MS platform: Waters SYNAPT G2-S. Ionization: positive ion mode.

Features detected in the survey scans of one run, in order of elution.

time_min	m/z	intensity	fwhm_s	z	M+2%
3.85	376.269	1.3e3	20	-	-
3.85	443.153	1.1e3	15	-	-
3.91	423.126	2.1e3	33	-	-
3.91	410.154	7.6e2	28	-	-
3.91	277.105	6.1e2	28	-	-
3.91	117.960	5.6e2	145	-	-
3.97	181.066	2.5e3	17	-	-
3.97	152.063	2.4e3	25	-	-
3.97	153.070	1.8e3	35	-	-
3.97	201.956	1.8e3	24	-	-
3.97	131.951	6.1e2	65	-	-
4.05	399.162	2.6e3	32	-	-
4.05	147.082	9.8e2	40	-	-
4.05	523.252	9.3e2	33	-	-
4.05	271.206	8.4e2	44	-	-
4.05	331.172	8.1e2	28	-	-
4.05	217.104	4.7e2	60	-	-
4.11	291.121	2.8e3	17	-	-
4.11	303.086	2.4e3	13	-	-
4.11	197.130	2.2e3	24	-	-
4.11	344.243	1.8e3	25	-	-
4.11	311.089	1.6e3	37	-	-
4.11	435.198	1.5e3	29	-	-
4.11	182.058	1.3e3	25	-	-
4.25	199.076	2.8e3	28	-	-
4.25	141.019	2.7e3	40	-	-
4.25	143.086	2.6e3	25	-	-
4.25	372.238	2.6e3	17	-	-
4.25	163.112	2.5e3	29	-	-
4.25	123.081	2.5e3	40	-	-
4.25	245.153	2.5e3	17	-	-
4.25	326.081	2.4e3	25	-	-
4.25	205.123	1.9e3	33	-	-
4.25	201.127	1.9e3	29	-	-
4.25	128.063	1.9e3	17	-	-
4.25	183.116	1.7e3	29	-	-
4.25	141.071	1.7e3	33	-	-
4.25	213.129	1.6e3	12	-	-
4.25	207.138	7.7e2	53	-	-
4.25	185.133	7.4e2	45	-	-
4.25	115.040	7.0e2	105	-	-
4.25	281.137	6.5e2	32	-	-
4.33	259.094	2.5e3	20	-	-
4.33	382.071	2.3e3	32	-	-
4.33	177.128	2.2e3	28	-	-
4.33	445.146	2.1e3	33	-	-
4.33	421.146	2.1e3	20	-	-
4.33	219.102	1.6e3	29	-	-
4.33	459.116	1.5e3	33	-	-
4.33	171.081	1.4e3	29	-	-
4.33	283.095	1.4e3	12	-	-
4.33	132.081	1.3e3	33	-	-
4.33	187.112	1.2e3	45	-	-
4.33	235.097	1.1e3	28	-	-
4.33	169.101	6.3e2	33	-	-
4.33	215.106	5.1e2	37	-	-
4.39	195.138	2.7e3	17	-	-
4.39	451.154	2.5e3	29	-	-
4.39	193.086	1.1e3	37	-	-
4.39	437.214	6.9e2	85	-	-
4.45	137.060	3.0e3	24	-	-
4.45	135.081	2.4e3	15	-	-
4.45	407.130	2.2e3	24	-	-
4.45	301.162	1.8e3	28	-	-
4.45	273.111	1.7e3	32	-	-
4.45	233.152	1.5e3	24	-	-
4.45	222.959	4.5e2	48	-	-
4.53	284.071	2.4e3	33	-	-
4.53	157.102	2.0e3	25	-	-
4.53	266.059	1.9e3	25	-	-
4.53	185.059	1.1e3	32	-	-
4.53	356.244	1.0e3	37	-	-
4.53	453.103	9.9e2	33	-	-
4.53	110.976	7.3e2	60	-	-
4.58	221.116	1.4e3	53	-	-
4.58	192.927	4.3e2	28	-	-
4.66	411.198	1.7e3	28	-	-
4.66	335.147	1.0e3	32	-	-
4.66	486.231	7.8e2	28	-	-
4.66	286.921	5.8e2	122	-	-
4.66	269.910	5.4e2	73	-	-
4.66	187.128	4.4e2	28	-	-
4.72	279.120	1.4e3	28	-	-
4.72	151.923	1.3e3	142	-	-
4.72	442.094	1.2e3	20	-	-
4.72	136.932	1.0e3	174	-	-
4.72	152.986	5.0e2	63	-	-
4.72	138.990	4.8e2	101	-	-
4.72	191.933	3.9e2	33	-	-
4.80	154.967	1.2e3	23	-	-
4.80	171.150	8.0e2	122	-	-
4.80	144.993	6.0e2	69	-	-
4.80	165.055	5.3e2	36	-	-
4.86	307.115	3.1e3	12	-	-
4.86	452.192	2.6e3	20	-	-
4.86	165.091	2.2e3	25	-	-
4.86	141.959	9.0e2	175	-	-
4.86	159.957	7.9e2	129	-	-
4.86	217.104	6.3e2	37	-	-
4.86	209.927	6.2e2	130	-	-
